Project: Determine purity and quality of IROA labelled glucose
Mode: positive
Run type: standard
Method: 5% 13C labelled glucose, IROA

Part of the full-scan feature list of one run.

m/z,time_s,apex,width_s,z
237.185,182,1.3e5,3,-
128.019,182,7.8e5,172,-
206.064,182,2.1e5,3,-
133.044,183,2.0e5,4,-
157.974,183,4.0e5,172,-
87.081,183,3.6e5,195,-
160.972,183,2.3e5,22,-
184.072,183,1.5e5,4,-
190.090,183,1.5e5,8,-
197.075,183,1.5e5,6,-
264.144,183,2.1e5,121,-
163.998,183,1.4e5,13,-
118.943,184,2.8e5,95,-
78.055,184,2.5e5,179,-
96.531,184,2.4e5,55,-
165.557,184,2.0e5,10,-
91.025,184,1.8e5,4,-
145.086,184,1.7e5,11,-
217.159,184,1.6e5,11,-
146.997,184,1.5e5,6,-
120.981,184,1.3e5,2,-
133.064,184,3.2e5,5,-
202.988,184,1.8e5,78,-
89.045,184,1.8e5,4,-
89.507,184,1.6e5,12,-
169.159,184,1.5e5,5,-
177.014,184,1.3e5,5,-
91.055,184,7.6e5,271,-
157.981,184,1.4e5,5,-
133.086,184,1.4e5,5,-
142.039,184,5.1e5,166,-
190.059,184,5.1e5,170,-
102.055,184,1.9e5,20,-
133.075,184,1.8e5,12,-
89.051,184,1.8e5,4,-
164.064,184,1.6e5,7,-
178.001,184,1.3e5,3,-
227.086,185,1.6e5,47,-
179.040,185,1.4e5,3,-
175.131,185,1.4e5,5,-
